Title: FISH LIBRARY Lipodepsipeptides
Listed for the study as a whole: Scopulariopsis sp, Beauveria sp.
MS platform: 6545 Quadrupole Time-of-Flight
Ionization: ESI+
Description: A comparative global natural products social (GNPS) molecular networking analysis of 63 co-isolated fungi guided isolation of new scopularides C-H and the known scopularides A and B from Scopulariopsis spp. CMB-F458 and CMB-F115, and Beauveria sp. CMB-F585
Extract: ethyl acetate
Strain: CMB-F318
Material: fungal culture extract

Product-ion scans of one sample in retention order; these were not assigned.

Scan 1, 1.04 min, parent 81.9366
[55.9343,999]
[56.2977,120]
[56.3705,31]
[56.9433,137]

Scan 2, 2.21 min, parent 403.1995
[134.0986,35]
[147.1109,15]
[158.0974,183]
[160.1139,55]
[161.1139,28]
[171.0943,25]
[172.1128,428]
[173.1199,297]
[174.1238,21]
[303.1464,41]
[304.1098,18]
[304.1322,17]
[305.1524,26]
[319.1464,35]
[320.1552,25]
[347.1369,220]
[348.1404,100]
[349.1448,27]
[360.1723,28]
[361.2037,19]
[373.1574,40]
[403.2012,999]

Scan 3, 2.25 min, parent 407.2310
[70.0646,999]
[71.0664,91]
[96.0830,49]
[120.0781,109]
[134.0974,51]
[136.1105,49]
[148.1122,60]
[161.1193,72]
[164.1429,97]
[176.1430,158]
[188.0309,55]
[212.0725,50]
[230.0824,109]
[244.0921,50]
[268.1309,144]
[269.1099,57]
[282.1100,185]
[283.1113,82]
[338.1704,129]
[374.1992,89]
[389.2212,93]
[407.2260,137]

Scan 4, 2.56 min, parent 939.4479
[338.1732,42]
[339.1864,20]
[423.2276,257]
[424.2268,39]
[470.2288,999]
[471.2299,367]
[472.2282,61]
[632.3336,20]

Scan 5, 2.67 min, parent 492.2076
[108.0424,999]
[109.0454,52]
[174.1265,97]
[175.0984,76]
[236.0287,60]
[253.0744,93]
[358.1548,67]
[360.1520,108]
[361.1632,579]
[362.1682,156]
[363.1715,69]
[405.2189,146]
[406.2145,94]
[409.1879,64]
[413.1846,54]
[427.1961,212]
[428.2009,124]
[429.2121,98]
[430.2134,127]
[445.2130,867]
[446.2140,432]
[447.2072,88]

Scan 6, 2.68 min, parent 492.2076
[108.0419,646]
[162.1216,37]
[163.1277,78]
[229.0829,36]
[253.0684,106]
[361.1618,358]
[362.1640,191]
[378.1516,45]
[405.2195,134]
[406.2124,51]
[407.2337,38]
[413.1773,62]
[427.2013,181]
[428.1968,131]
[429.2160,229]
[430.2173,76]
[435.1732,43]
[444.1839,47]
[445.2072,999]
[446.2089,280]
[446.2271,209]
[447.2165,131]

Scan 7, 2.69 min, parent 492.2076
[108.0420,875]
[109.0448,215]
[162.1260,164]
[163.1355,76]
[175.0964,69]
[185.1491,57]
[266.0762,107]
[294.1040,100]
[332.8297,61]
[346.1404,59]
[360.1551,179]
[361.1635,564]
[362.1631,107]
[387.1972,65]
[405.2130,173]
[427.1976,154]
[428.1895,140]
[429.2203,131]
[445.2114,999]
[446.2126,317]
[447.2191,108]
[460.2007,79]

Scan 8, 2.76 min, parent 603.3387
[69.0708,30]
[84.0803,316]
[85.0828,45]
[95.0836,29]
[119.0838,24]
[130.0870,999]
[131.0891,69]
[133.0052,25]
[145.0992,23]
[148.0402,22]
[158.0649,27]
[159.1116,22]
[202.0505,129]
[203.0520,21]
[239.1773,45]
[254.2005,33]
[255.2131,20]

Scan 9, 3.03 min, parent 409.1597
[123.1170,333]
[134.0900,372]
[276.8051,436]
[393.2089,999]

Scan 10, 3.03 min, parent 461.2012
[62.0515,36]
[67.0457,111]
[81.0621,31]
[125.0543,16]
[150.1181,28]
[170.0653,31]
[188.0942,22]
[190.1104,32]
[292.1007,9]
[319.1886,21]
[393.2152,54]
[394.2133,8]
[405.1276,25]
[428.1646,29]
[433.1860,14]
[461.1967,999]

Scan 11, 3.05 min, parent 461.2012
[71.9915,17]
[110.0544,55]
[134.0930,49]
[140.0689,49]
[150.1342,63]
[183.0527,125]
[190.1177,132]
[342.9608,30]
[405.1279,69]
[458.8052,30]
[461.2023,999]

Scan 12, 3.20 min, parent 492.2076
[105.0526,60]
[121.0476,440]
[122.0534,84]
[147.0995,26]
[175.0949,112]
[176.1041,51]
[292.0743,37]
[294.1063,169]
[295.0771,93]
[296.0869,25]
[311.8620,25]
[348.1483,26]
[407.2314,26]
[418.2025,40]
[427.2039,47]
[431.1892,70]
[443.9827,30]
[445.2094,999]
[446.2127,241]
[447.2198,26]
[448.2313,83]
[492.2061,466]

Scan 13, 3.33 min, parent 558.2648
[84.0801,81]
[96.0839,73]
[123.0907,141]
[148.1102,79]
[156.1385,70]
[162.1264,82]
[174.1270,89]
[185.1271,73]
[188.0276,77]
[208.1652,100]
[300.2271,88]
[330.2703,82]
[362.1877,76]
[385.2367,96]
[403.2018,77]
[416.2106,73]
[434.2369,71]
[446.2473,82]
[517.2996,113]
[518.3001,109]
[542.3359,77]
[558.2665,999]

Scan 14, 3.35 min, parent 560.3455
[56.0487,77]
[84.0827,69]
[100.0774,49]
[185.0938,53]
[230.0881,56]
[234.1905,73]
[240.1733,68]
[268.2050,78]
[289.2226,55]
[300.2289,57]
[328.1605,58]
[339.1705,59]
[406.2217,49]
[429.2153,60]
[446.2497,65]
[504.2971,51]
[517.3077,55]
[529.3013,50]
[542.3273,54]
[543.3271,60]
[544.3253,54]
[560.3470,999]

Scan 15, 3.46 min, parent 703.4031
[70.0651,372]
[71.0710,74]
[82.0643,122]
[154.0825,63]
[176.1399,58]
[220.1233,75]
[254.1134,59]
[268.0922,77]
[303.1534,66]
[364.1936,93]
[374.1944,137]
[389.2196,99]
[407.2334,627]
[408.2357,227]
[409.2439,58]
[440.2517,85]
[440.2737,65]
[441.2554,102]
[506.2619,988]
[507.2620,581]
[550.2756,59]
[703.4067,999]

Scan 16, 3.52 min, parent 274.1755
[57.0669,849]
[91.0501,35]
[97.0487,387]
[117.0715,999]
[120.0808,142]
[136.1184,475]
[147.0775,343]
[148.1066,295]
[186.1338,667]
[189.9745,660]
[230.1140,103]
[230.1927,559]

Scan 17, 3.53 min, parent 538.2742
[95.0497,156]
[140.0717,140]
[178.0827,212]
[185.1515,218]
[202.1246,166]
[218.1168,111]
[220.1161,188]
[244.0906,412]
[272.1727,201]
[275.1300,100]
[315.1516,61]
[340.1883,127]
[349.1690,65]
[356.1556,99]
[369.1470,57]
[382.2364,545]
[383.2341,323]
[388.2286,189]
[398.2337,999]
[399.2313,864]
[427.2137,78]
[428.2052,100]

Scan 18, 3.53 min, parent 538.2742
[59.0468,43]
[101.9775,51]
[122.0560,57]
[178.0854,71]
[203.1081,38]
[206.1122,66]
[219.1236,37]
[229.0714,40]
[245.0954,54]
[279.2402,63]
[286.0824,98]
[336.1909,69]
[341.1068,46]
[382.2322,333]
[383.2343,102]
[384.2500,67]
[385.2050,82]
[396.0264,81]
[398.2311,999]
[399.2379,365]
[426.2177,69]
[521.2651,56]

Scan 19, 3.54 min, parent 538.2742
[202.1017,165]
[244.0919,100]
[245.0950,150]
[248.0584,103]
[272.0695,123]
[273.1599,86]
[283.2791,63]
[288.0751,147]
[303.1553,64]
[311.1711,86]
[352.1935,125]
[355.1709,64]
[364.1621,117]
[382.2364,999]
[383.2410,235]
[397.2113,94]
[398.2267,680]
[399.2317,526]
[400.2422,113]
[408.1949,84]
[426.2383,105]
[444.2274,184]

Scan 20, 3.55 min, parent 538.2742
[57.0354,126]
[122.0554,84]
[143.0672,60]
[163.1083,62]
[176.9852,112]
[199.0506,54]
[244.0926,215]
[247.0970,67]
[272.1660,64]
[284.1098,200]
[328.1656,88]
[371.7037,66]
[382.2295,388]
[383.2315,390]
[383.4121,63]
[398.2304,999]
[399.2275,674]
[400.2214,56]
[410.2375,140]
[427.2252,68]
[476.2781,89]
[516.9482,78]

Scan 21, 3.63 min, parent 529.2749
[69.0689,201]
[71.0676,99]
[142.0684,76]
[152.0615,67]
[205.0978,145]
[210.0870,66]
[258.1259,148]
[267.9222,59]
[300.1649,19]
[332.2185,41]
[354.2269,112]
[467.3177,70]
[485.2769,58]
[501.2903,172]
[529.2768,999]

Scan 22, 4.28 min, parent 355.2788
[57.0695,999]
[70.0640,889]
[87.0185,748]
[88.0790,400]
[95.0460,558]
[95.0824,906]
[102.0907,546]
[106.0895,788]
[249.8012,415]
[270.2186,331]
[314.3371,485]

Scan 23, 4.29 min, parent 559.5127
[68.0483,89]
[71.0830,93]
[86.0601,95]
[101.0580,35]
[210.9199,45]
[219.8382,54]
[227.1245,35]
[280.1832,13]
[294.2145,89]
[304.1443,62]
[409.3276,49]
[415.2162,64]
[513.3640,35]
[515.3290,14]
[559.5202,999]

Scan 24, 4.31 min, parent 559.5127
[97.1117,12]
[116.9914,36]
[149.0700,67]
[163.1193,46]
[264.1565,37]
[288.1628,22]
[515.3121,52]
[515.3361,55]
[559.5154,999]

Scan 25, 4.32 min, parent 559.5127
[68.0522,64]
[95.0870,36]
[156.0984,51]
[161.1284,77]
[233.1622,119]
[240.1148,16]
[251.1918,5]
[294.2161,34]
[360.2397,21]
[458.0961,28]
[487.3705,42]
[512.8118,27]
[515.3171,41]
[516.3289,31]
[528.3235,19]
[556.0572,28]
[559.5189,999]

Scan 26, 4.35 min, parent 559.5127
[59.0464,59]
[180.1300,25]
[261.0829,38]
[263.0583,50]
[276.2595,34]
[276.2882,6]
[282.1832,48]
[422.2144,18]
[466.2202,68]
[513.2184,38]
[529.3626,49]
[559.5139,999]

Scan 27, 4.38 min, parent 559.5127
[158.0469,86]
[161.0586,87]
[176.1068,62]
[251.0976,29]
[332.2889,15]
[340.3230,29]
[416.2246,47]
[439.3315,26]
[457.2678,62]
[531.3450,27]
[556.4813,24]
[557.5993,20]
[559.5185,999]

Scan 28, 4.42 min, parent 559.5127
[86.0585,76]
[101.0571,36]
[119.0483,59]
[138.0581,34]
[149.0927,26]
[198.1174,26]
[214.8396,16]
[235.1397,28]
[256.8379,56]
[320.1383,7]
[378.1629,34]
[414.2532,29]
[456.2176,22]
[513.3609,34]
[514.3328,39]
[515.3115,44]
[559.5159,999]

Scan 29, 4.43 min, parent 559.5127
[137.0605,35]
[361.2053,27]
[457.2826,17]
[473.2806,15]
[514.6557,11]
[515.3179,56]
[515.4008,17]
[559.5140,999]

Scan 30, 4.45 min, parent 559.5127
[59.0470,82]
[131.0872,71]
[136.0510,22]
[140.0644,63]
[176.0177,62]
[336.6703,59]
[345.2386,24]
[515.3135,95]
[516.3123,23]
[559.5193,999]

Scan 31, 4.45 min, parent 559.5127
[277.1404,12]
[393.2581,10]
[457.2718,85]
[479.0361,11]
[515.3887,16]
[556.0077,12]
[559.5176,999]

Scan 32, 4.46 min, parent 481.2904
[73.0289,439]
[153.0667,165]
[215.1340,294]
[298.1437,351]
[355.2229,535]
[356.2232,999]
[357.2326,81]
[406.9632,309]
[481.2974,663]

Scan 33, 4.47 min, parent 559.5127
[52.9969,37]
[59.0480,56]
[81.0277,56]
[98.0312,68]
[135.1142,71]
[184.8818,72]
[238.8171,14]
[283.2581,29]
[503.3205,29]
[515.3223,31]
[541.3007,5]
[559.5188,999]

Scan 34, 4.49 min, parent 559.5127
[319.1520,14]
[435.2268,52]
[491.3969,27]
[556.5380,16]
[557.0275,16]
[559.5148,999]

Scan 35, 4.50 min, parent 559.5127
[59.0475,100]
[109.1005,55]
[121.0688,22]
[251.0755,9]
[295.1311,101]
[304.2171,58]
[321.0836,16]
[380.1180,56]
[455.2739,25]
[492.2278,32]
[515.8406,24]
[556.2895,20]
[556.7844,25]
[559.5191,999]

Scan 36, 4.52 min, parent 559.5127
[81.0698,39]
[121.0622,39]
[166.0903,46]
[169.9791,67]
[203.1446,32]
[260.1368,47]
[261.1461,9]
[311.1550,26]
[346.2816,10]
[346.8022,10]
[513.8723,28]
[514.3195,40]
[515.3395,28]
[518.3589,44]
[545.4050,29]
[559.5157,999]

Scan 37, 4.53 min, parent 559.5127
[220.0943,30]
[241.1020,14]
[263.1777,46]
[279.9455,32]
[429.0513,29]
[433.3856,33]
[457.2718,24]
[514.2561,12]
[557.0053,18]
[559.5183,999]

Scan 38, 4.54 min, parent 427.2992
[72.0823,703]
[79.0571,276]
[90.9794,301]
[111.0467,280]
[159.1154,999]
[174.1487,338]
[285.1836,304]
[354.2928,167]
[427.3051,561]

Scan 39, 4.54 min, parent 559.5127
[57.0692,173]
[64.9757,21]
[68.0465,41]
[81.0258,25]
[287.1365,18]
[305.1877,76]
[331.1620,12]
[346.2777,43]
[371.1574,63]
[371.1835,11]
[375.1864,29]
[407.1915,34]
[513.3622,20]
[516.3099,36]
[559.5200,999]

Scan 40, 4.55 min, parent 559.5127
[90.0606,31]
[179.1030,49]
[197.1188,53]
[255.1433,37]
[319.0367,32]
[334.2327,58]
[391.1911,23]
[404.2498,21]
[515.3214,23]
[559.5167,999]

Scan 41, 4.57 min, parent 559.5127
[125.0583,84]
[178.1186,59]
[278.1393,21]
[316.2370,11]
[348.2915,24]
[408.2104,44]
[515.3152,12]
[542.3887,32]
[559.5182,999]

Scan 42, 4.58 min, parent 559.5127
[101.0595,18]
[109.0998,53]
[140.0402,71]
[248.1193,14]
[559.5151,999]

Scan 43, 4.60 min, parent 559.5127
[91.0535,65]
[129.9901,53]
[163.1050,71]
[243.0603,34]
[244.1320,34]
[284.1840,16]
[457.2599,71]
[542.4977,39]
[557.1866,17]
[559.5156,999]

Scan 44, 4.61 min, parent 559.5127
[88.0378,41]
[276.1065,36]
[306.1617,52]
[444.9751,12]
[500.5232,11]
[515.3140,48]
[559.5192,999]

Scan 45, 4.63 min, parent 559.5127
[200.8688,38]
[215.0817,59]
[219.0730,26]
[238.1399,22]
[265.2472,87]
[477.3241,44]
[495.3080,25]
[500.2359,38]
[559.5151,999]

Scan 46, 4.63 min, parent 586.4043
[86.0566,294]
[109.0989,187]
[141.0640,149]
[143.1175,39]
[195.1317,31]
[261.2237,64]
[266.1707,79]
[275.1754,152]
[277.0524,80]
[284.1808,36]
[288.1635,128]
[305.1550,32]
[306.1658,377]
[307.1689,110]
[320.2186,90]
[490.3202,98]
[503.2701,35]
[520.2629,65]
[568.3950,945]
[569.4020,771]
[570.4200,115]
[586.4069,999]

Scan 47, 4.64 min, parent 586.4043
[55.0152,196]
[59.0493,48]
[99.0413,58]
[140.0681,122]
[149.0776,255]
[184.8974,105]
[190.0462,177]
[220.1020,103]
[247.1365,60]
[306.1766,108]
[306.9533,93]
[308.1700,72]
[312.1543,61]
[322.2444,191]
[346.0928,110]
[360.2461,82]
[402.2369,90]
[519.2602,99]
[568.3876,729]
[569.3987,666]
[570.4003,337]
[586.4058,999]

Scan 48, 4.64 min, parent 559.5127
[67.0177,32]
[69.0329,10]
[81.0684,55]
[82.9451,55]
[111.1159,57]
[135.0499,55]
[140.0773,74]
[163.0687,31]
[190.1128,35]
[224.0790,42]
[297.2155,65]
[304.1431,65]
[305.7852,16]
[423.2811,60]
[424.2795,27]
[457.2731,18]
[471.3171,11]
[491.0596,22]
[502.3414,30]
[515.3049,54]
[559.5159,999]

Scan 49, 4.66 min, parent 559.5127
[62.9822,48]
[73.0287,23]
[174.1369,31]
[193.1151,33]
[219.0956,30]
[242.2785,14]
[306.0930,17]
[306.1712,29]
[340.2809,8]
[443.2644,18]
[515.3077,31]
[515.3626,19]
[559.5184,999]

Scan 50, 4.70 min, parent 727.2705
[57.0316,42]
[59.0465,58]
[87.0428,58]
[90.9758,273]
[252.1332,27]
[659.2874,999]
[660.2864,532]
[661.2872,114]
[662.3030,34]

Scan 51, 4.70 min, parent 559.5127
[87.0421,61]
[138.0695,7]
[147.0811,22]
[181.0804,68]
[193.1191,36]
[221.1187,41]
[222.1099,32]
[224.0594,15]
[297.2542,19]
[305.9068,19]
[306.1705,21]
[331.8911,16]
[369.2010,36]
[433.2645,22]
[515.3045,50]
[545.4040,23]
[559.5183,999]

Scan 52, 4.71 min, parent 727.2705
[59.0463,48]
[87.0422,85]
[90.9753,305]
[212.9237,47]
[299.1189,56]
[319.1526,28]
[358.2255,81]
[429.2357,60]
[571.8645,50]
[639.2332,67]
[659.2910,999]
[659.6551,64]
[660.2917,440]
[660.8450,20]
[660.9516,25]
[661.0311,32]
[661.2882,108]
[662.0276,28]
[662.2946,38]
[678.4450,34]

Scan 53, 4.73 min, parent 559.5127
[140.0728,17]
[164.1043,18]
[196.1393,17]
[221.1144,48]
[288.1631,124]
[324.8063,142]
[479.3948,36]
[498.3994,31]
[514.1774,24]
[544.4091,83]
[544.5320,14]
[544.7151,36]
[545.3973,26]
[559.5169,999]

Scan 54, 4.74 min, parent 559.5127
[198.1277,21]
[288.1685,77]
[306.1589,48]
[376.1991,85]
[399.7256,21]
[515.3264,54]
[544.4047,30]
[545.4003,38]
[559.5175,999]

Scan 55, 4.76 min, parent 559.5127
[60.0521,31]
[71.0835,53]
[75.0303,25]
[95.0829,76]
[115.0833,25]
[125.0920,74]
[149.0967,98]
[164.0699,55]
[192.1104,12]
[254.1683,25]
[403.2426,31]
[489.1292,29]
[530.3759,34]
[544.3865,62]
[557.8763,14]
[559.5155,999]

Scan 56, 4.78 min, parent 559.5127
[136.0616,40]
[191.9631,22]
[236.1229,39]
[468.3201,17]
[474.2646,46]
[515.3077,13]
[530.3682,19]
[559.5165,999]

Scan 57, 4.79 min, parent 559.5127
[125.9940,21]
[139.0542,21]
[181.0827,34]
[193.0894,73]
[246.1079,34]
[369.7789,40]
[462.4131,11]
[515.3216,160]
[557.7761,17]
[559.5134,999]

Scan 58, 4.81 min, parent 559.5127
[60.0480,43]
[107.0869,24]
[109.1003,35]
[137.1024,25]
[179.1053,29]
[181.0758,12]
[193.1167,99]
[219.1045,131]
[268.8265,23]
[279.8604,12]
[411.4524,11]
[458.3725,16]
[556.2468,12]
[556.7521,11]
[559.5189,999]

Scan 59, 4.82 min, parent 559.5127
[57.0351,45]
[174.0805,24]
[183.0676,46]
[193.1198,16]
[217.1663,33]
[219.1012,52]
[239.1563,20]
[304.1552,38]
[457.2769,29]
[469.3074,34]
[515.3156,40]
[544.0897,15]
[557.8038,12]
[559.5185,999]

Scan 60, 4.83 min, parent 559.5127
[64.9739,55]
[68.0462,67]
[84.0411,162]
[84.0777,132]
[105.0668,152]
[219.1049,8]
[248.1413,68]
[261.1568,20]
[306.1732,36]
[348.2888,89]
[351.7834,78]
[515.3121,61]
[530.4003,69]
[531.3795,30]
[559.5198,999]

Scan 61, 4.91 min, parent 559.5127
[116.9883,59]
[145.0983,91]
[209.0915,47]
[209.1235,69]
[242.2829,15]
[288.1467,110]
[308.1729,40]
[328.2413,50]
[346.7897,36]
[457.2815,38]
[502.3734,31]
[515.3266,28]
[520.2463,20]
[556.5948,10]
[559.5192,999]

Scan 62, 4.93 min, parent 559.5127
[96.9215,30]
[125.0614,41]
[150.0577,32]
[197.1377,12]
[224.1377,38]
[269.1320,49]
[277.1352,31]
[283.2826,108]
[291.1165,9]
[314.1262,23]
[374.3140,42]
[487.2841,33]
[508.7986,35]
[515.2756,55]
[515.3090,21]
[544.3951,44]
[545.4117,34]
[559.5181,999]

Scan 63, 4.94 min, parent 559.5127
[80.9476,17]
[110.0355,45]
[167.0672,24]
[184.8911,65]
[196.1012,93]
[221.1164,48]
[277.1531,24]
[281.2837,17]
[284.1903,14]
[306.1616,27]
[346.7959,8]
[351.0070,17]
[487.3304,12]
[515.3152,30]
[545.3860,26]
[559.5175,999]
